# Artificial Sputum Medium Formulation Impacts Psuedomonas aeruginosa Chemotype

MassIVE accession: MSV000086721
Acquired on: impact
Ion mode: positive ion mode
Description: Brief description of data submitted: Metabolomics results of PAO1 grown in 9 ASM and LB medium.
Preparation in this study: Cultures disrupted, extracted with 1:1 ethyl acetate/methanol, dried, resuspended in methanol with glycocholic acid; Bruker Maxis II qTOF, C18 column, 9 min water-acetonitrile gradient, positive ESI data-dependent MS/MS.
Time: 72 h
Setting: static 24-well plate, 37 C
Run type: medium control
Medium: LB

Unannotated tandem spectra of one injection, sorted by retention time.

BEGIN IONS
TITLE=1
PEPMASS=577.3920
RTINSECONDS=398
577.3938 100
227.1054 9
267.9207 6
162.9966 6
87.0417 6
494.1956 5
186.0899 5
323.2464 5
158.8845 5
256.0545 5
111.1159 5
197.0492 5
372.1346 4
525.8998 4
END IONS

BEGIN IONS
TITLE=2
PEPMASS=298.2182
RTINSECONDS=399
298.2169 100
159.0682 58
172.0758 41
160.0735 15
98.9758 15
186.0896 9
160.9930 8
115.9653 8
173.0818 7
130.0612 7
192.8722 6
191.0646 6
235.0504 6
173.9314 6
END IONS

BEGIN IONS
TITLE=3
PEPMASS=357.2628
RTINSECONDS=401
357.2602 100
256.9636 22
296.2940 16
324.3647 12
355.1490 10
98.9741 8
257.1894 6
208.0631 6
248.8931 6
191.1777 5
123.1146 5
147.1207 5
192.0336 5
233.0085 5
END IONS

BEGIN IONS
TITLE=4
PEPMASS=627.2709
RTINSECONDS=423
581.2287 100
535.1884 87
627.2678 69
268.0962 49
582.2373 40
536.1893 28
314.1443 19
266.0801 15
265.0727 15
583.2296 15
209.0816 14
315.1446 13
242.1168 12
240.1002 12
END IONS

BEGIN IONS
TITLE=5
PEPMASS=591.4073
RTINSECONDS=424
591.4077 100
147.1151 7
267.0888 7
157.0917 6
410.0313 6
222.1247 5
233.1477 5
244.1053 5
293.1172 5
342.1104 5
339.1003 5
407.1769 5
485.7350 5
455.1003 4
END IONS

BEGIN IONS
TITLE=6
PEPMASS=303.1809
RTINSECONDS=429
121.0132 100
137.0083 47
203.0938 17
221.1025 8
153.0028 7
123.0116 7
122.0146 6
104.9828 4
204.0922 4
END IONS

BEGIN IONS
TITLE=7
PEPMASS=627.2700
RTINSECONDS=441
268.0981 100
581.2313 98
535.1844 88
265.0748 58
582.2366 47
269.1018 39
536.1901 37
314.1391 35
266.0816 34
627.2670 25
267.0912 23
209.0824 19
525.9031 13
238.0870 10
END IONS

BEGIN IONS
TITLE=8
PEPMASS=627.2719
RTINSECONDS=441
268.0977 100
535.1886 92
581.2301 55
314.1392 50
582.2311 37
269.1013 31
267.0891 27
265.0747 24
266.0805 21
242.1175 20
209.0860 17
315.1422 15
627.2716 13
579.2124 12
END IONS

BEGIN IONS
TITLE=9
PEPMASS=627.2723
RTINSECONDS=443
268.0968 100
581.2279 55
535.1885 44
582.2355 39
209.0840 17
536.1913 17
269.1016 14
525.9001 13
627.2724 13
267.0922 12
266.0841 11
242.1146 10
314.1421 9
583.2309 7
END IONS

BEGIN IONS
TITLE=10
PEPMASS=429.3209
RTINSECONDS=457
429.3167 100
311.2977 31
110.0728 9
312.3026 9
176.0621 8
140.0713 7
136.1161 7
133.1023 7
182.9569 6
186.9958 6
301.8739 6
173.0957 5
263.1952 5
325.2707 5
END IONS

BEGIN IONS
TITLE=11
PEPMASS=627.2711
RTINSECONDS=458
312.1233 100
581.2261 83
314.1392 49
627.2728 36
315.1465 34
270.1115 32
211.0981 31
582.2342 30
313.1291 25
267.0894 20
268.0955 16
242.1206 15
316.1544 14
543.9151 11
END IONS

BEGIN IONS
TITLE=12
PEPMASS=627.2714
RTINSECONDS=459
312.1239 100
581.2307 48
627.2711 46
314.1408 34
270.1132 30
268.0963 26
313.1284 22
582.2312 21
211.1004 18
315.1447 15
267.0894 14
266.0811 12
212.1038 11
525.8987 11
END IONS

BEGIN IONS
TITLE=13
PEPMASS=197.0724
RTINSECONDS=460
197.0708 100
169.0758 56
179.0592 32
126.9678 18
170.0807 16
98.9614 14
144.9613 11
98.9755 11
70.0695 10
140.1773 8
98.0567 8
109.0627 7
142.9553 7
134.9684 7
END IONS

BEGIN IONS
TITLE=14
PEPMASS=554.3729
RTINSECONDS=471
554.3730 100
389.2485 6
71.0878 5
499.3253 5
421.2279 4
251.0956 4
447.3011 4
364.1742 4
496.2519 4
283.2712 4
185.0756 3
352.2859 3
167.0072 3
141.0885 3
END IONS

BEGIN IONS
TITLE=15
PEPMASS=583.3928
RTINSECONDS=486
583.3934 100
526.9125 6
525.9035 4
439.3589 4
309.1682 3
560.9315 3
447.0251 3
164.1099 3
209.1197 3
233.1764 3
361.3083 3
137.0578 3
315.1068 3
365.1063 3
END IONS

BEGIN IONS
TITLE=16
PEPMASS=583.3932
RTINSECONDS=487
583.3929 100
525.8938 8
447.2912 6
527.3296 4
451.1283 4
563.3885 4
543.8999 4
151.0729 4
212.9737 3
335.1539 3
101.0695 3
219.0685 3
109.1019 3
215.1435 3
END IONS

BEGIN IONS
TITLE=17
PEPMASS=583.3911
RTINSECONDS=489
583.3925 100
117.0912 5
525.9015 4
210.0797 3
331.2061 3
581.3857 2
151.1520 2
165.0935 2
495.8838 2
244.1322 2
233.1788 2
244.9397 2
527.8880 2
115.0752 2
END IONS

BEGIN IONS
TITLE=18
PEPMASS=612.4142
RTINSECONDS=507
612.4145 100
175.1337 5
497.2861 5
174.0728 5
365.1365 5
211.1008 4
87.0403 4
319.1185 4
288.2051 4
466.3184 4
295.1553 4
314.1383 4
257.1694 4
329.1634 4
END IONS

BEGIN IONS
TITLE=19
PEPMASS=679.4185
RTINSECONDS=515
679.4195 100
641.4376 9
184.0766 8
607.4020 7
635.2698 7
330.2613 7
326.1145 6
255.1283 6
321.1101 6
283.1204 6
557.0165 6
367.1975 6
226.0416 6
228.9812 6
END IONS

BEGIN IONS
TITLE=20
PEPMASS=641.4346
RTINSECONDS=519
641.4340 100
232.0604 5
189.0038 4
564.3850 3
608.1544 3
85.1021 3
319.2310 2
346.7937 2
354.1381 2
273.2580 2
357.8838 2
301.8684 2
365.1969 2
235.1734 2
END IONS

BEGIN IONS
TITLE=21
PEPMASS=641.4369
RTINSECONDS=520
641.4342 100
283.2565 4
447.2935 4
389.2511 4
115.0802 4
119.0870 3
211.0809 2
217.1576 2
483.1500 2
501.3510 2
157.1253 2
99.0790 2
117.0937 2
301.1412 2
END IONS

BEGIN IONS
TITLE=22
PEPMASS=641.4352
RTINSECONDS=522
641.4365 100
283.2667 4
639.4318 4
222.1411 3
367.6595 3
638.9622 3
115.0749 3
184.8830 3
538.5403 3
99.1152 3
371.1575 3
315.1578 3
265.1043 3
355.3369 3
END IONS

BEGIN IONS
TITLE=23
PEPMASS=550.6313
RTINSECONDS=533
550.6280 100
210.0783 5
455.2069 3
378.2263 3
509.2820 3
321.1689 3
193.0868 3
276.1544 2
435.2931 2
243.0926 2
123.1164 2
377.1891 2
178.1192 2
201.0179 2
END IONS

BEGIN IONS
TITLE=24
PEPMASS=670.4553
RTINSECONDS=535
670.4553 100
197.0750 6
331.2122 5
254.0479 5
85.0990 3
164.0838 3
159.1149 3
667.8944 3
559.3444 3
212.1315 2
668.6171 2
289.1440 2
255.1605 2
177.1142 2
END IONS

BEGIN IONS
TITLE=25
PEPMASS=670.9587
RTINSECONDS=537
670.9571 100
577.5057 4
410.7806 4
668.6265 3
146.0629 3
197.0734 3
119.0886 3
312.2881 3
641.4312 3
320.2669 3
464.2370 3
83.0852 3
95.0480 3
244.1371 3
END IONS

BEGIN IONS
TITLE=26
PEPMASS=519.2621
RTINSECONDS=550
519.2607 100
364.1801 4
125.0950 4
233.1189 4
343.0049 3
123.1146 3
164.9218 3
173.0812 3
437.3231 3
477.2990 3
163.1476 3
281.0503 3
233.0708 3
419.2351 3
END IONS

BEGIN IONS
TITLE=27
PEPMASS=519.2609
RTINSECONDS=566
519.2618 100
251.0423 2
80.9496 2
252.1595 2
116.0686 2
155.1442 2
517.3795 2
363.1684 2
125.0983 2
371.1082 2
118.0838 2
501.9072 2
146.0629 2
155.1108 2
END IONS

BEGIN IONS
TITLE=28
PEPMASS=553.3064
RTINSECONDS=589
553.3069 100
551.6303 46
391.2821 16
550.6260 13
236.1258 8
392.2881 5
279.1595 4
251.0527 4
252.1248 4
363.1715 4
307.1042 4
551.3524 3
254.1357 3
420.2343 3
END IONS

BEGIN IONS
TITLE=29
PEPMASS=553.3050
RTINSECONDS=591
553.3028 100
551.6331 85
391.2822 42
550.6275 20
363.1718 19
307.1111 14
443.2897 12
413.2625 9
551.3633 8
279.1570 8
421.2214 7
550.2412 6
392.2816 6
236.1268 6
END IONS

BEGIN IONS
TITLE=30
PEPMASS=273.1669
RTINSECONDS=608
273.1669 100
232.0617 20
255.1783 8
151.0731 8
107.0872 7
108.0064 7
229.1793 7
95.0892 6
161.1348 6
233.0661 6
218.1097 6
217.1040 5
END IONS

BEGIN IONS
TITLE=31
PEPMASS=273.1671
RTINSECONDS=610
273.1669 100
232.0608 17
241.1477 6
111.0806 5
174.1287 4
196.0956 4
END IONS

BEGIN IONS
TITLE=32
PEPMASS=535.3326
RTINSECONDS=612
363.1714 100
497.2794 56
307.1101 31
419.2346 27
364.1761 23
251.0490 16
475.2985 10
420.2408 10
498.2809 7
441.2189 7
308.1124 5
282.2810 5
END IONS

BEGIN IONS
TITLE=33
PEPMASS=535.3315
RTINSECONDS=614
363.1719 100
497.2801 50
307.1100 37
419.2353 35
364.1765 24
251.0473 20
420.2417 10
475.2974 8
308.1142 8
282.2797 7
498.2852 6
441.2156 5
END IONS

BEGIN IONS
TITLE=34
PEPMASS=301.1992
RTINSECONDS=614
301.1997 100
120.0802 7
204.0676 7
225.1641 6
81.0698 6
240.2369 5
284.1756 5
299.2240 5
243.0832 5
END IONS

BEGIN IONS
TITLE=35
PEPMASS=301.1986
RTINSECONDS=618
301.1997 100
242.1267 9
79.0218 9
114.0910 7
162.0516 7
188.1509 6
113.0594 6
228.1033 6
115.0534 6
155.0895 6
247.0736 6
209.0954 6
212.1042 6
192.1104 5
END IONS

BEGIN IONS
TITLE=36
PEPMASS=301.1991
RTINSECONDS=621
301.1987 100
255.1624 11
140.0786 7
130.0770 7
200.0729 7
160.0552 7
161.1268 6
127.0780 6
145.1036 6
155.0661 6
121.0984 6
173.1306 6
241.2384 6
149.0962 5
END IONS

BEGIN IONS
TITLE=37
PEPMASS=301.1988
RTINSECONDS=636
301.1980 100
149.0962 7
242.2495 7
67.0534 7
87.0432 6
117.0700 5
END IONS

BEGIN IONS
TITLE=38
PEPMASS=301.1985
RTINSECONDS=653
301.1992 100
299.2196 12
91.0543 9
95.0849 7
244.1718 6
188.0754 6
255.1586 6
123.1115 6
END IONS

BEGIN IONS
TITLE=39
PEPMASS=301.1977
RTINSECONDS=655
301.1981 100
212.2404 12
159.1182 7
200.0242 7
124.0791 6
98.0708 6
183.1062 6
261.1104 6
END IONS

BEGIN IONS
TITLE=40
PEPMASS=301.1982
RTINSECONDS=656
301.1978 100
149.1289 5
146.0609 4
169.0845 4
END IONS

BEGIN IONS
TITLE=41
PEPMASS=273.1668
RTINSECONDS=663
273.1675 100
232.0628 21
141.0677 7
129.9638 7
149.0727 5
119.0850 5
216.0869 5
271.1852 5
END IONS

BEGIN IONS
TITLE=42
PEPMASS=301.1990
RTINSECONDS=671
301.1980 100
101.0601 11
159.1205 7
213.1141 7
158.1054 6
255.1156 6
71.0748 6
168.0967 6
153.1252 5
228.0984 5
245.8868 5
END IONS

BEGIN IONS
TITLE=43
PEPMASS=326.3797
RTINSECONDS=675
326.3779 100
186.2215 38
141.0708 3
187.2272 3
157.0858 3
129.0666 2
121.1022 2
225.1148 2
237.1138 2
132.9843 2
307.2617 2
229.1006 2
151.0787 2
187.2144 2
END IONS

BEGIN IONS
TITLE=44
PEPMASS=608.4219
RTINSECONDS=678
608.4203 100
525.8975 24
526.9000 14
529.8891 14
543.9108 14
355.9238 7
527.8979 6
542.9164 5
523.8982 4
423.2086 3
528.9041 3
209.0815 3
300.9158 3
606.4305 3
END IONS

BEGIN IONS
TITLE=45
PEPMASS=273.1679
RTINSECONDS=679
273.1678 100
232.0613 26
271.1441 6
102.0915 5
144.9883 4
159.0712 4
106.0828 4
END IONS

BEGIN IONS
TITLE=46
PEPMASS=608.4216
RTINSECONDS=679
608.4208 100
525.8969 18
526.8953 11
544.9016 7
527.8997 5
543.9042 5
561.9096 4
529.8857 4
606.4248 4
343.9280 3
523.8975 3
356.9364 3
261.1471 3
545.9080 3
END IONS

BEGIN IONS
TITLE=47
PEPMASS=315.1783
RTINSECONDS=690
315.1790 100
232.0629 17
313.1617 12
229.1040 11
268.0981 11
313.3643 10
102.0898 8
257.1034 8
174.1285 7
202.0818 7
313.2331 7
137.0949 6
302.0158 6
108.0833 6
END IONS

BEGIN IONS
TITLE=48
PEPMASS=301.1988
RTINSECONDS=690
301.1989 100
255.1539 8
165.0776 6
240.2307 6
246.0744 5
179.1058 4
END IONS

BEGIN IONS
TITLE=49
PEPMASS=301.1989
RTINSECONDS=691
301.2000 100
255.1632 6
236.1086 6
240.2298 4
183.1721 4
83.0825 3
91.0555 3
115.0567 3
END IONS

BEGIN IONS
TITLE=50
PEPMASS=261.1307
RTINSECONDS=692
175.0625 100
261.1299 50
190.0807 25
176.0718 19
147.0690 13
148.0693 13
124.0353 11
103.0528 10
137.0579 10
END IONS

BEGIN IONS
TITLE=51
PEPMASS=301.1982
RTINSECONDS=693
301.1977 100
255.1593 7
162.1014 5
259.0789 4
131.0865 4
117.0725 4
END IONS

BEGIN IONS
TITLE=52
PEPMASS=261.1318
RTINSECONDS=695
175.0630 100
176.0687 46
261.1309 43
147.0665 20
146.0614 15
188.0696 15
143.0721 14
144.0796 12
148.0674 12
174.0541 12
189.0742 10
END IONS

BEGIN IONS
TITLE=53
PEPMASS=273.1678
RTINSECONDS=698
273.1662 100
232.0611 22
255.1759 5
132.9876 5
92.0498 5
144.9897 5
231.1018 5
197.1177 4
END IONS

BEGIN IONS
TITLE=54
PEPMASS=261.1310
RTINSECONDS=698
175.0623 100
261.1302 97
188.0725 40
176.0650 34
189.0796 21
146.0611 15
200.8619 15
160.0753 14
END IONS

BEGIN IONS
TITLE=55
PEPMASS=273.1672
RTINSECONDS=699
273.1682 100
232.0628 32
198.9519 8
172.0757 6
183.9952 6
217.1036 6
88.0771 5
END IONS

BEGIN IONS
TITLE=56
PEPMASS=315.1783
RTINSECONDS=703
315.1766 100
208.0617 11
144.9914 11
100.0778 9
232.0600 8
256.0795 5
209.0657 5
END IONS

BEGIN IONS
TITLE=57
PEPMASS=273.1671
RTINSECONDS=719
273.1675 100
232.0613 28
144.9914 9
215.1251 6
233.0659 6
98.9741 5
END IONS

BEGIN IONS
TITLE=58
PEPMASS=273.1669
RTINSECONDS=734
273.1678 100
232.0622 22
144.9981 12
233.0702 6
256.1803 5
END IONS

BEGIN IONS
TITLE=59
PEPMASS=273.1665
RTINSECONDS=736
273.1663 100
232.0624 21
230.1268 6
217.1062 6
234.0547 5
232.0360 5
END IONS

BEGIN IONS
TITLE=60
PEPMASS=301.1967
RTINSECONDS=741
301.1987 100
135.0039 11
159.1281 6
174.1346 4
240.2212 4
133.0656 4
147.1185 4
255.1602 4
117.0680 4
243.1585 4
270.2600 4
202.0990 4
END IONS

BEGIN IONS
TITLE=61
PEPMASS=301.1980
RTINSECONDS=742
301.1987 100
159.1193 8
282.1297 5
143.0903 5
146.0642 5
85.0380 4
189.1579 4
143.0681 4
241.2328 4
END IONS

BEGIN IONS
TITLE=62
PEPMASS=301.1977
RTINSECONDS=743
301.1980 100
159.1175 11
217.1050 9
255.1592 6
121.0982 6
284.1248 6
254.2389 5
212.2437 5
119.0575 5
215.1228 5
117.0731 5
240.2277 5
END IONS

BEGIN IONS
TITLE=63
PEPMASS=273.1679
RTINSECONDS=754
232.0623 100
273.1685 50
233.0650 15
144.9927 10
234.0562 6
191.0341 4
213.1094 4
END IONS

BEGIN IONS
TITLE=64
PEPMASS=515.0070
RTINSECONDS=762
186.9946 100
104.9917 50
268.9977 42
187.9991 5
END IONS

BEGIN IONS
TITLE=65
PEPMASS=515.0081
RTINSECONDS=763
186.9952 100
104.9922 60
268.9986 49
END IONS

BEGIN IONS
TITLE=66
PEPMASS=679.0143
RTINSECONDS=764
268.9982 100
186.9955 49
104.9923 11
433.0044 10
270.0023 7
END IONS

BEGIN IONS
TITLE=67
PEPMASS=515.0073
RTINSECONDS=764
186.9949 100
104.9918 68
268.9981 45
187.9986 5
END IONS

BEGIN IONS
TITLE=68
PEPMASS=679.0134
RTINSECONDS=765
268.9982 100
186.9950 44
104.9926 15
433.0030 12
270.0019 8
351.0045 5
END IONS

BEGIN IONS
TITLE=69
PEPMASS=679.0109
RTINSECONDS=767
268.9969 100
186.9944 51
104.9913 13
433.0012 12
270.0031 7
350.9978 6
END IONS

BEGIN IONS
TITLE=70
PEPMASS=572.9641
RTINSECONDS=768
186.9943 100
104.9923 75
268.9980 70
244.9533 70
246.9494 21
164.0285 16
162.0513 14
328.0365 8
187.9966 7
228.9842 7
105.9955 6
80.9480 5
162.9489 4
167.0086 4
END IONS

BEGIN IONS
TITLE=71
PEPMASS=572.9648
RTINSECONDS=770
186.9943 100
244.9520 78
268.9990 56
104.9921 40
246.9521 20
228.9816 18
164.0273 13
150.0161 7
210.0510 6
167.0082 6
270.0010 6
266.8993 5
164.0431 5
266.9201 5
END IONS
